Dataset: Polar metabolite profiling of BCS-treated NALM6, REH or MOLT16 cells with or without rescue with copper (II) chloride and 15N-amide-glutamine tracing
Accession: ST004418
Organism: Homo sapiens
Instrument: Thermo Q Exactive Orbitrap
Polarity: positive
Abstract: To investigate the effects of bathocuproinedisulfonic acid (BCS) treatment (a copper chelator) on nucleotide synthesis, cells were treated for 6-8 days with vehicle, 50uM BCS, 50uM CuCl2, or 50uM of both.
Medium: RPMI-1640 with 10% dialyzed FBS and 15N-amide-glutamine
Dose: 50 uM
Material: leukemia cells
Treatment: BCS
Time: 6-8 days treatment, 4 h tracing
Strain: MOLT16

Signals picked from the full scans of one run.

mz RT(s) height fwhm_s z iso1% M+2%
697.016 345 7.3e5 19 1 30 -
255.043 345 4.7e5 10 - - -
132.097 345 3.2e5 14 - - -
292.113 345 2.5e5 61 - - -
329.060 345 2.1e5 10 - - -
526.023 345 1.9e5 16 - - -
444.124 345 1.8e5 12 - - -
243.049 345 1.3e5 64 - - -
384.085 345 1.2e5 9 - - -
325.102 345 1.2e5 39 - - -
329.097 345 1.2e5 30 - - -
703.570 345 1.1e5 48 - - -
400.105 345 1.1e5 22 - - -
217.118 345 1.1e5 14 - - -
176.092 345 1.0e5 9 - - -
156.029 345 9.8e4 9 - - -
188.092 345 9.7e4 20 - - -
217.097 345 9.1e4 16 - - -
165.996 345 8.7e4 19 - - -
760.955 345 8.7e4 10 - - -
255.061 345 7.3e4 16 - - -
170.045 345 7.2e4 16 - - -
335.014 346 3.5e5 71 - - -
413.081 346 2.2e5 20 - - -
286.091 346 2.0e5 17 - - -
382.999 346 1.9e5 43 - - -
284.041 346 1.8e5 45 - - -
348.993 346 1.7e5 93 - - -
328.112 346 1.0e5 19 - - -
464.075 346 1.0e5 13 - - -
228.050 346 9.6e4 17 - - -
129.056 346 8.5e4 19 - - -
269.112 346 8.1e4 26 - - -
132.107 348 3.5e5 20 - - -
336.023 348 2.4e5 78 - - -
787.599 348 2.1e5 23 - - -
718.571 348 1.5e5 62 - - -
289.072 348 1.4e5 45 - - -
353.005 348 1.2e5 30 - - -
629.992 348 1.1e5 13 - - -
420.149 348 1.1e5 19 - - -
406.015 348 8.2e4 22 - - -
173.056 349 5.3e5 35 - - -
560.044 349 4.4e5 16 - - -
296.096 349 3.3e5 57 - - -
338.034 349 3.2e5 65 - - -
232.101 349 2.5e5 49 - - -
346.978 349 2.0e5 36 - - -
91.107 349 1.8e5 25 - - -
302.988 349 1.7e5 26 - - -
147.092 349 1.6e5 68 - - -
392.090 349 1.3e5 33 - - -
320.998 349 1.3e5 28 - - -
410.164 349 1.2e5 12 - - -
394.169 349 1.1e5 14 - - -
461.207 349 9.9e4 14 - - -
620.060 349 9.1e4 12 - - -
180.146 349 9.1e4 12 - - -
319.019 351 7.7e5 71 1 17 -
162.076 351 6.8e5 26 - - -
361.123 351 4.8e5 49 - - -
679.005 351 2.5e5 30 - - -
735.570 351 1.7e5 62 - - -
154.098 351 1.6e5 28 - - -
567.062 351 1.6e5 19 - - -
140.017 351 1.4e5 65 - - -
175.090 351 1.3e5 36 - - -
681.478 351 1.2e5 68 - - -
386.119 351 1.2e5 19 - - -
768.547 351 1.1e5 26 - - -
172.116 351 9.3e4 14 - - -
122.006 351 8.6e4 29 - - -
362.079 352 5.3e5 59 1 25 -
365.991 352 3.3e5 36 - - -
300.063 352 1.7e5 42 - - -
174.057 352 1.7e5 25 - - -
778.966 352 1.4e5 30 - - -
304.149 352 1.3e5 22 - - -
150.001 352 1.3e5 70 - - -
746.567 352 1.2e5 52 - - -
576.003 352 1.1e5 57 - - -
116.071 352 9.4e4 17 - - -
138.116 354 7.6e5 26 - - -
459.070 354 2.2e5 46 - - -
352.016 354 2.1e5 42 - - -
168.090 354 1.9e5 20 - - -
153.042 354 1.8e5 32 - - -
310.110 354 1.6e5 68 - - -
261.060 354 1.2e5 45 - - -
119.090 354 1.0e5 13 - - -
552.020 354 1.0e5 12 - - -
269.076 355 8.4e5 28 1 10 -
130.061 355 1.9e5 60 - - -
561.048 355 1.2e5 16 - - -
350.001 355 1.2e5 43 - - -
329.004 355 1.2e5 113 - - -
336.325 355 1.0e5 12 - - -
537.193 355 9.7e4 7 - - -
228.232 355 9.4e4 90 - - -
157.050 356 1.4e5 68 - - -
219.057 356 1.2e5 65 - - -
367.004 358 5.4e5 45 - - -
129.105 359 6.6e5 7 - - -
270.315 359 1.3e5 83 - - -
768.583 359 1.2e5 58 - - -
747.607 359 1.1e5 22 - - -
796.616 359 1.1e5 48 - - -
164.144 359 8.7e4 23 - - -
304.050 359 7.9e4 12 - - -
209.092 361 2.7e5 22 - - -
169.015 361 1.1e5 81 - - -
228.098 361 8.2e4 12 - - -
225.087 362 8.9e5 26 1 12 -
414.028 362 1.4e5 16 - - -
181.097 362 1.4e5 33 - - -
355.112 362 1.3e5 41 - - -
90.108 362 1.1e5 13 - - -
328.111 362 8.2e4 9 - - -
277.102 364 2.9e5 29 - - -
275.123 364 1.6e5 75 - - -
391.106 364 1.6e5 42 - - -
722.506 364 1.0e5 89 - - -
414.042 364 1.0e5 13 - - -
128.107 364 7.6e4 12 - - -
190.071 365 7.2e5 32 - - -
129.105 365 5.0e5 17 - - -
164.092 365 1.8e5 25 - - -
245.113 365 1.6e5 44 - - -
297.107 365 8.0e4 13 - - -
120.070 365 7.8e4 9 - - -
151.097 365 7.3e4 7 - - -
143.034 367 1.4e5 48 - - -
173.045 367 1.1e5 35 - - -
320.108 367 1.1e5 35 - - -
733.554 367 9.5e4 48 - - -
299.122 368 2.0e5 20 - - -
101.071 368 1.6e5 32 - - -
309.226 368 1.4e5 80 - - -
194.118 368 1.3e5 92 - - -
208.170 368 9.3e4 35 - - -
151.057 368 9.0e4 6 - - -
209.154 368 8.6e4 86 - - -
182.191 368 8.4e4 12 - - -
154.061 368 7.1e4 15 - - -
150.056 370 2.2e5 15 - - -
193.159 370 7.6e4 19 - - -
146.060 371 3.0e5 20 - - -
498.027 371 1.1e5 35 - - -
123.081 371 8.4e4 16 - - -
447.346 371 8.3e4 17 - - -
300.200 371 8.2e4 17 - - -
198.149 371 7.1e4 12 - - -
144.081 372 2.0e5 19 - - -
176.092 372 1.7e5 32 - - -
125.023 372 1.5e5 29 - - -
202.083 372 1.3e5 22 - - -
155.034 372 1.2e5 67 - - -
486.027 372 1.2e5 35 - - -
202.181 372 1.0e5 19 - - -
227.103 372 9.6e4 48 - - -
95.060 372 9.3e4 28 - - -
168.085 372 8.8e4 26 - - -
591.085 372 8.8e4 13 - - -
747.607 372 8.5e4 31 - - -
496.939 372 7.3e4 9 - - -
256.175 372 7.3e4 13 - - -
113.023 374 9.4e5 28 - - -
556.031 374 3.8e5 30 - - -
272.123 374 2.5e5 49 - - -
107.066 374 1.3e5 29 - - -
518.034 374 1.0e5 35 - - -
811.600 374 9.6e4 15 - - -
620.060 374 8.7e4 15 - - -
108.045 374 7.7e4 31 - - -
157.072 375 2.2e5 20 - - -
210.061 375 1.9e5 35 - - -
151.058 375 1.3e5 7 - - -
132.081 375 1.2e5 17 - - -
85.028 375 1.1e5 29 - - -
336.325 375 8.3e4 9 - - -
104.053 377 9.5e5 23 - - -
283.091 377 3.7e5 23 - - -
140.045 377 3.6e5 22 - - -
137.045 377 3.3e5 23 - - -
320.077 377 3.2e5 38 - - -
159.092 377 1.6e5 28 - - -
366.074 377 8.0e4 16 - - -
142.123 377 7.3e4 13 - - -
450.933 378 4.2e5 25 - - -
131.034 378 1.8e5 36 - - -
155.075 378 1.6e5 20 - - -
198.186 378 1.3e5 141 - - -
393.290 378 1.3e5 87 - - -
150.052 378 1.1e5 17 - - -
360.072 378 1.0e5 19 - - -
121.063 378 7.4e4 12 - - -
217.082 380 7.3e5 44 - - -
138.076 380 4.4e5 42 - - -
548.011 380 4.3e5 23 - - -
120.061 380 1.4e5 36 - - -
